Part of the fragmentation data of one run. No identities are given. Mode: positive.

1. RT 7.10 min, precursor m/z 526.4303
509.400 999
526.430 841
133.086 394
267.173 373
378.347 342
85.103 331
183.049 326
161.068 321
307.956 321
327.202 321
270.318 310
370.350 305
134.086 300
271.273 289
233.085 284
387.263 284
265.175 279
524.298 279
183.210 263
411.380 263
483.313 258
107.963 247
224.077 237
316.298 237
338.209 237
362.166 237
485.238 237
283.183 231
465.366 231
510.410 231
255.096 216
221.143 210
414.208 210
296.152 205
306.158 200
337.102 200

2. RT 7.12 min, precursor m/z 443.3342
443.335 999
359.669 64
240.088 61
253.112 60
254.102 54
267.127 53
301.141 48
344.232 48
404.225 48
377.300 46
399.963 44
401.261 44
441.181 43
397.244 42
177.115 40
381.824 39
385.871 39
387.239 39
225.203 38
326.204 35
397.347 35
362.060 34
427.146 34
174.976 32
224.229 31
267.156 31
441.014 31
164.923 30
285.859 30
361.311 30
313.204 28
441.356 28
412.360 25
385.235 24

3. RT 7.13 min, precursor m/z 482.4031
133.085 999
186.047 774
465.382 719
133.105 687
251.124 634
178.003 612
312.142 612
252.104 601
172.095 580
162.043 569
369.230 548
142.937 537
394.187 537
198.829 526
245.899 526
299.055 516
337.109 516
305.230 505
365.135 505
425.221 505
466.378 505
301.110 494
152.053 483
233.234 483
437.306 473
469.333 451
167.077 440
226.186 440
254.105 440
376.362 440
435.395 408
159.073 398
386.031 398
422.299 398
421.156 387
421.343 387

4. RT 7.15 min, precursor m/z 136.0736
136.074 999
98.965 79

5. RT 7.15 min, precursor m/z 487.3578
487.359 999
485.115 776
172.098 160
173.101 142
388.324 142
337.095 135
254.108 129
120.989 122
352.313 120
315.252 118
340.146 114
423.120 107
485.448 107
312.768 105
229.225 98
246.885 92
268.113 92
324.064 90
440.375 90
167.996 87
137.133 85
485.295 85
426.329 83
442.941 83
195.018 81
469.285 77
485.540 77
426.230 74
419.175 72
427.072 72
155.012 66
405.265 66
430.114 55
482.946 55
371.250 46

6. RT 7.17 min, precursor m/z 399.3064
399.308 999
111.056 151
281.159 151
219.108 134
397.213 134
139.018 116
222.144 104
238.212 104
290.802 104
397.760 104
188.026 99
296.235 99
342.114 99
357.203 99
139.086 96
397.292 94
282.160 92
355.241 92
381.307 92
300.100 89
351.328 89
316.138 87
365.298 87
236.953 84
307.896 84
201.072 79
311.286 74
397.351 72
202.213 30
279.159 30
345.679 25
358.042 20
304.941 12

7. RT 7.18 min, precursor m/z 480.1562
223.061 999
300.062 649
225.042 584
207.031 462
299.057 421
297.085 398
224.066 387
355.071 350
282.059 330
281.047 309
167.054 285
301.059 282
227.033 217
280.906 217
89.058 211
248.990 211
478.426 207
445.130 204
209.000 187
285.009 187
226.046 177
168.073 173
373.821 173
374.105 170
444.256 170
273.071 166
283.177 166
254.088 163
477.278 156
208.034 153
331.218 153
356.073 150
373.082 150
359.707 146
466.335 146
209.032 143

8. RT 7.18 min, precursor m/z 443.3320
443.333 999
188.165 207
290.134 189
199.070 177
201.072 174
254.117 165
403.135 158
142.941 155
284.869 155
394.310 152
417.943 152
261.108 143
80.949 137
295.161 137
268.119 134
311.149 134
188.100 128
322.934 128
438.283 125
430.122 122
299.150 113
405.217 113
323.259 110
441.310 110
374.270 100
191.007 97
209.015 97
315.107 88
385.145 88
273.166 82
418.065 61

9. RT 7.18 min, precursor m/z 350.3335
300.093 999
267.166 953
293.102 922
240.085 861
336.285 861
271.263 799
181.195 784
303.173 723
156.177 707
273.097 692
294.038 692
109.066 676
325.185 645
333.297 615
291.232 600
290.290 584
307.157 415
113.132 261
237.005 200
234.054 184
321.314 184

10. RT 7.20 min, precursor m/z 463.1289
281.052 999
225.044 854
297.087 709
209.011 601
283.039 550
225.065 514
372.108 463
257.053 449
137.133 427
217.105 427
224.074 413
165.064 398
221.995 398
147.042 391
233.077 391
223.062 376
111.121 362
429.098 362
267.011 348
284.034 340
301.058 340
341.228 326
299.063 319
337.116 304
418.337 304
423.116 304
447.387 304
208.033 297
446.421 297
207.033 290
285.016 290
337.241 290
355.061 290
429.302 290
433.415 290
282.040 282

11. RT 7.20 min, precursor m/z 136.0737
136.073 999
107.047 211

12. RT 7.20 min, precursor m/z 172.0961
87.047 999
100.058 689
150.940 591
131.951 464
143.105 169

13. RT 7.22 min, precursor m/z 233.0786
172.097 999
233.077 965
87.042 494
144.065 312
131.135 290
84.960 278
158.084 272
130.085 267
217.111 227
114.054 210
173.960 199
142.946 193
161.795 165

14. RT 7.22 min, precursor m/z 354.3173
338.340 999
331.299 936
113.078 432
313.292 347
339.343 342
99.063 254
93.076 225
111.081 220
211.095 201
105.053 199
338.388 188
181.197 185
295.045 172
352.346 170
314.296 167
138.030 159
184.164 159
195.101 159
101.042 156
212.081 148
97.044 143
132.038 143
226.249 143
97.103 138
309.300 138
321.319 138
89.043 135
224.113 135
101.081 130
95.014 127
153.126 127
247.141 127
333.755 127
279.305 125
207.079 122
227.201 119

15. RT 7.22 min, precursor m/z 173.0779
173.076 999
97.995 480
95.049 456
157.098 440
97.017 338
149.937 244
130.962 212

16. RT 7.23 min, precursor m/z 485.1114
254.100 999
87.043 730
286.939 707
378.409 662
210.991 651
378.316 651
483.309 651
173.098 629
483.352 618
224.905 595
432.281 573
135.004 561
264.078 550
341.243 550
253.024 539
337.098 539
369.241 517
483.256 494
213.087 483
227.078 483
314.056 471
363.995 471
205.050 460
403.099 460
483.413 460
329.956 449
337.193 449
360.110 449
464.259 438
172.092 427
156.100 393
331.203 393
366.804 393
433.278 393
111.119 370
223.087 370

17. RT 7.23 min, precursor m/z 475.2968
363.170 999
419.229 780
475.296 685
251.046 618
373.252 365
420.249 348
87.047 342
140.075 342
111.046 331
308.114 320
142.946 309
454.840 281
256.107 275
188.062 270
395.194 270
435.312 264
376.015 253
122.008 247
431.339 247
98.983 236
254.135 236
275.144 236
313.204 236
472.383 230
373.160 219
198.112 213
307.106 213
420.691 213
279.109 174
249.001 168
473.288 168
140.040 157
343.222 135
367.265 135
339.116 123
366.431 123

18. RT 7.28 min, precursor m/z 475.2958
307.106 999
251.046 718
419.234 606
363.173 568
142.948 468
475.297 437
216.166 368
226.949 343
413.949 343
254.059 331
454.311 331
145.065 325
231.011 325
432.232 319
318.951 300
368.351 300
240.076 281
415.203 281
238.099 275
400.990 275
252.052 269
133.086 256
277.146 256
389.339 250
473.096 250
358.215 244
218.972 231
435.337 206
308.109 200
420.230 200
264.298 194
421.249 187
342.235 181
365.130 181
364.172 175
224.107 169

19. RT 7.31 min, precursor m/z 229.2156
229.212 999
160.085 557
161.148 557
110.105 519
174.112 519
190.060 500
193.928 500
197.097 471
115.090 442
199.087 403
91.056 375
129.071 375
146.070 355
219.199 336
211.208 298
124.982 163

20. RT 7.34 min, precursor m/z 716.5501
716.546 999
305.084 440
455.184 426
272.201 406
133.082 400
713.333 393
328.758 386
395.230 386
184.072 380
419.220 340
646.133 340
319.008 333
632.435 333
269.126 320
633.265 313
336.952 300
375.102 300
396.088 300
370.063 293
411.081 293
373.236 286
292.782 266
477.300 260
546.856 260
575.279 253
711.306 246
352.324 240
419.884 240
707.398 240
262.121 226
536.749 226
620.413 226
698.589 226
435.258 220
505.893 220
507.213 220

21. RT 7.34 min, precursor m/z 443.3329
443.334 999
438.013 302
109.102 297
140.040 282
301.179 282
396.367 282
425.012 282
219.199 277
294.038 277
317.320 272
441.309 257
315.315 252
233.081 247
331.048 228
400.259 228
317.164 223
436.387 223
333.113 213
188.114 188
276.111 188
269.087 183
369.241 168
439.658 168
252.117 163
212.089 158
369.180 158
402.321 153
388.277 143
441.248 143
403.191 139
371.230 114
112.897 25
295.144 25

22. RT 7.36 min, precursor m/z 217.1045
217.104 999
161.163 195
159.095 181
158.084 150
164.997 147
88.046 133
184.202 133
177.129 121
172.099 119
80.947 116
151.943 116
194.970 104
174.968 99
159.058 96
134.884 85
177.102 56
149.094 54
210.057 28

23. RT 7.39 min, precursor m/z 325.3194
325.321 999
285.286 658
323.180 651
212.145 455
289.714 443
307.272 430
268.262 424
278.034 417
290.243 392
133.089 386
286.283 354
291.270 335
114.088 329
323.219 322
283.260 310
199.224 303
306.213 285
145.046 278
236.094 266
323.252 266
125.093 259
186.220 253
284.295 247
268.048 228
323.305 228
299.130 221
280.207 202
226.066 89
241.093 51
150.010 32
193.989 32

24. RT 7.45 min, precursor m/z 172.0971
172.100 999
87.042 874
88.048 425
86.057 341

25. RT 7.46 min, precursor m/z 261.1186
225.069 999
243.247 943
175.100 871
184.105 642
186.099 528
236.953 486
205.118 457
150.103 386
239.974 86

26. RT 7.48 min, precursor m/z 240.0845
240.085 999
158.081 716
172.098 607
199.134 452
85.107 405
102.093 364
164.082 358
143.113 344
89.060 338
163.076 304
173.082 263
105.035 243
187.150 236

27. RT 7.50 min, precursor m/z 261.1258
201.078 999
194.006 893
103.116 651
252.297 635
186.104 620
200.081 620
218.141 605
201.112 469
191.133 424
176.130 227
219.998 136

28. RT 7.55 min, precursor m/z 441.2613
441.255 999
172.101 526
239.159 460
125.033 421
400.226 421
126.995 414
221.214 348
213.119 335
241.987 335
205.195 329
198.857 322
439.292 309
296.906 302
233.116 289
254.963 276
323.219 270
144.063 263
439.500 263
155.986 256
249.184 243
399.248 243
398.383 237
417.017 237
423.452 237
254.102 230
341.240 230
336.876 217
423.419 210
334.105 197
241.897 145
349.066 99

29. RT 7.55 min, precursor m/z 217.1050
217.106 999
158.081 216
175.113 169
137.037 160
170.093 151
188.108 133
172.090 130
87.041 127
109.075 127
200.171 119
121.072 44

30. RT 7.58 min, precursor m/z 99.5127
87.003 999
77.958 96
87.157 96

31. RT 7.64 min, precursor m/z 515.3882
515.390 999
268.111 331
513.037 290
183.087 281
479.305 276
216.181 267
465.173 258
282.127 239
161.093 235
279.937 230
322.084 230
337.101 230
498.306 226
476.341 221
291.165 216
265.158 212
401.177 212
194.089 207
283.264 207
438.134 207
143.091 203
341.313 203
330.169 198
433.167 198
477.239 198
233.073 193
474.399 193
242.138 189
513.434 189
185.048 184
338.286 180
197.773 170
368.394 170
387.012 166
142.023 161
417.272 152

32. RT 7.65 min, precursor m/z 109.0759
109.076 999
98.510 584
98.777 404

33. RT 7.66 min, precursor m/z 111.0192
111.066 999
111.092 727
110.073 394
109.851 204

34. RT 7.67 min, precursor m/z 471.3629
471.364 999
235.932 123
172.093 99
285.281 99
261.111 97
412.453 97
429.232 97
240.081 96
469.206 96
436.109 94
400.281 92
372.315 90
185.045 81
224.068 81
227.123 78
348.342 78
349.913 78
468.260 78
276.101 74
346.138 74
110.061 72
182.898 70
203.938 70
233.085 67
448.031 67
468.299 67
362.343 65
254.097 63
410.191 63
385.273 61
431.194 61
205.089 58
298.123 58
268.148 56
353.082 56
359.314 56

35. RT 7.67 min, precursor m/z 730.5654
547.372 999
133.089 814
711.602 790
476.240 777
137.100 703
151.111 703
254.091 703
444.993 703
713.555 654
419.228 642
316.202 617
702.483 617
177.115 605
504.842 568
338.095 543
399.220 543
718.386 543
215.950 530
311.300 530
390.081 530
147.114 518
243.163 506
312.089 506
89.058 493
243.042 493
285.251 493
359.054 493
339.109 481
728.315 481
457.264 469
156.981 444
519.270 444
445.325 419
465.099 419
714.542 419
225.063 407

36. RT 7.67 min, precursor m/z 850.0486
808.001 999
594.037 736
216.959 639
832.199 579
675.974 508
850.049 508
808.064 447
348.969 438
636.968 430
460.007 421
676.969 421
616.546 412
246.941 403
598.965 403
295.185 394
109.104 386
815.467 386
687.654 377
543.963 368
283.254 359
583.962 359
592.042 359
819.560 359
284.265 350
429.141 350
810.003 350
185.944 342
221.081 333
418.760 333
662.222 333
347.993 324
445.232 324
196.171 315
241.195 315
313.264 315
311.293 307

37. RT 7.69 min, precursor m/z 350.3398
350.342 999
140.150 263
251.010 244
268.126 236
291.100 236
266.101 232
171.032 224
178.157 208
135.004 197
268.015 197
289.170 197
333.323 189
183.151 185
175.005 177
219.172 173
152.107 169
157.103 165
308.332 165
331.145 165
307.268 161
331.069 142
250.226 138
272.194 138
334.104 138
305.233 134
82.022 130
240.131 118
331.305 110
267.153 90
254.985 71
331.258 67
240.079 35
132.019 20

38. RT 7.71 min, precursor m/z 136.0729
136.075 999
109.079 411
124.946 359
118.035 261
119.061 157

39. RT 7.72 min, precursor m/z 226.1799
141.115 999
97.062 828
173.130 762
166.013 736
122.069 723
108.087 684
173.095 684
116.972 670
165.125 644
143.956 631
209.158 631
126.091 592
90.980 579
147.122 552
161.972 513
144.118 500
192.143 500
158.079 447
93.067 434
127.973 434
177.208 408
184.143 368
149.101 355
200.050 355
209.124 302
210.123 171

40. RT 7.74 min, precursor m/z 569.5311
569.531 999
317.251 116
317.183 87
314.305 77
553.501 68
313.293 65
331.303 61
567.296 61
337.105 60
311.146 58
514.457 57
523.238 55
551.517 55
250.079 55
446.152 55
117.037 54
83.081 53
199.188 53
567.503 53
254.122 52
109.096 51
219.167 48
139.147 47
291.124 47
291.151 47
295.278 47
330.169 47
366.138 46
383.730 46
471.385 46
531.318 46
311.289 45
321.235 44
265.255 43
357.335 43
477.274 43

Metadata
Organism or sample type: Homo sapiens
Acquired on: maXis (Bruker Daltonics maXis series)
Preparation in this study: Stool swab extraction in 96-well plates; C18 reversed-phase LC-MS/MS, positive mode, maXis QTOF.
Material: human stool
Study: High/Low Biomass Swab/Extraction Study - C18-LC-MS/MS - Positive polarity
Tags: HighBiomass, LowBiomass
